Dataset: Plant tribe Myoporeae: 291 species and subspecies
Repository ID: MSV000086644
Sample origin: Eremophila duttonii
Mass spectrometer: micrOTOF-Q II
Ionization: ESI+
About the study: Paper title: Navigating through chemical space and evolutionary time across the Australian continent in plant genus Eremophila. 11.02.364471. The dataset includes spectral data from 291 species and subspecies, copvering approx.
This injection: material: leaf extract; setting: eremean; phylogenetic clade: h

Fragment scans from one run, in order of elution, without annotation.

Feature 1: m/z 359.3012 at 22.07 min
71.085 95
81.069 42
83.085 46
85.101 100
95.084 88
97.101 47
109.101 34
111.118 21
123.116 34
267.264 20

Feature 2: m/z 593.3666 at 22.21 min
175.074 11
177.090 100
178.096 14
191.104 13
217.124 10
231.129 10
259.205 9
301.216 52
302.212 10
591.246 17

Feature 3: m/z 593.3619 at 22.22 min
151.074 6
163.074 7
177.091 100
178.095 14
191.107 20
245.168 5
299.197 9
301.217 52
302.214 8
591.252 10

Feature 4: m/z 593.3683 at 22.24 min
177.090 100
178.098 10
191.104 17
217.120 7
231.143 8
283.203 8
299.197 12
301.213 74
302.217 19
591.257 20

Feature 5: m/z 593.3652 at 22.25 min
177.090 100
178.091 10
191.107 22
231.133 7
245.154 8
259.174 8
299.210 8
301.213 65
302.219 18
591.270 15

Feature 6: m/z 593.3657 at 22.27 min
163.077 7
177.089 100
178.095 17
191.106 21
205.118 7
231.135 7
259.172 8
301.213 73
302.219 7
591.265 14

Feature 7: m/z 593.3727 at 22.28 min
151.076 7
177.090 100
178.092 11
191.112 11
245.151 7
257.150 6
299.207 7
301.218 48
302.219 15
591.259 14

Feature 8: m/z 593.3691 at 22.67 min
135.130 6
177.091 100
178.094 12
189.159 7
191.105 11
231.130 14
275.196 10
299.200 11
301.212 29
302.216 11

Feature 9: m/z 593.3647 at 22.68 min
163.080 8
177.091 100
178.096 7
191.104 26
273.145 9
297.185 7
301.213 67
302.180 6
302.220 9
331.231 6

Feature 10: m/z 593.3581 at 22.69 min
137.057 5
177.089 100
178.088 15
191.109 18
231.149 6
243.139 6
275.154 5
283.199 7
301.215 49
302.218 13

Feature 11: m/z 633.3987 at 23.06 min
299.197 16
433.238 28
451.249 100
452.248 26
473.258 13
491.286 13
597.397 36
598.391 14
615.400 81
616.412 30

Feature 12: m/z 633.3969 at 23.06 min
137.132 14
299.196 22
433.239 27
451.241 88
452.246 42
473.272 14
491.287 14
597.386 31
615.397 100
616.409 45

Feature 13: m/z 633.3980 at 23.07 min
299.195 19
433.234 30
451.247 89
452.249 47
473.264 13
491.283 17
597.397 21
598.387 12
615.399 100
616.401 56

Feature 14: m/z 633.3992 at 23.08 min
299.203 18
433.239 15
451.247 100
452.249 26
491.272 17
597.392 33
598.408 12
615.406 77
616.406 49
617.423 13

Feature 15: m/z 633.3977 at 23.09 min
299.206 18
433.235 35
451.247 98
452.249 35
473.269 19
491.284 26
597.390 29
598.402 14
615.406 100
616.409 46

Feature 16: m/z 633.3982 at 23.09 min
299.201 11
433.231 21
451.247 89
452.254 27
465.259 11
473.265 13
491.269 14
597.393 19
615.397 100
616.407 34

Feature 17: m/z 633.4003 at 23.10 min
433.234 29
451.246 85
452.249 24
473.267 13
491.272 12
597.381 22
598.398 16
615.395 100
616.403 41
631.392 14

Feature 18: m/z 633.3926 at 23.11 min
433.231 27
451.244 85
452.252 31
473.267 9
491.279 17
597.385 24
598.387 14
615.396 100
616.405 52
617.390 9

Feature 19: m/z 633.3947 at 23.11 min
177.161 15
299.199 13
433.230 21
451.245 100
452.247 29
491.267 14
597.394 17
598.405 15
615.397 97
616.402 40

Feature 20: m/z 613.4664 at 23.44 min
81.077 7
95.082 7
109.101 7
259.210 10
261.211 8
335.260 18
337.272 8
595.459 10
596.460 8
613.475 100

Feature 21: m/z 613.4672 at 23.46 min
95.084 45
159.113 29
259.202 28
261.216 24
279.198 29
333.235 30
335.259 100
337.272 44
595.463 40
596.486 37

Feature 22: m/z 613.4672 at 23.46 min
95.085 31
109.100 40
123.115 27
261.219 61
333.247 42
335.261 100
337.275 47
595.454 63
595.510 30
596.444 33

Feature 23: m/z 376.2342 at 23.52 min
292.208 89
293.193 40
302.060 43
302.187 100
358.234 53

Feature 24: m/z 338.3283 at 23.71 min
69.069 71
71.085 34
81.069 30
83.085 100
85.101 32
95.085 43
97.101 77
100.074 50
114.091 39
135.116 30

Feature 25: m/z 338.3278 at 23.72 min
69.069 65
71.084 41
81.069 43
83.084 90
95.086 42
97.101 100
100.076 39
111.080 36
111.116 46
135.115 39

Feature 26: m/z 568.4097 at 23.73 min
119.086 43
133.100 38
145.100 32
175.148 27
185.130 26
197.135 22
338.258 100
339.265 27
430.319 39
476.356 45

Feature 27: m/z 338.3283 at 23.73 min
69.070 81
71.085 51
81.068 34
83.085 100
85.099 28
95.085 29
97.101 80
111.116 35
114.092 30
135.114 41

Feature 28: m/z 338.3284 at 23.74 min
69.068 77
71.085 42
83.086 96
95.085 62
97.063 36
97.102 100
100.075 36
109.101 35
111.116 55
114.095 37

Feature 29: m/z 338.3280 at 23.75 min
69.070 66
71.085 34
81.070 35
83.085 100
95.085 55
97.100 89
100.074 39
107.084 35
114.092 52
135.116 59

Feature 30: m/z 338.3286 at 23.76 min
69.068 88
81.069 39
83.084 100
85.100 44
95.084 44
97.101 100
111.118 41
114.091 49
121.100 49
135.115 43
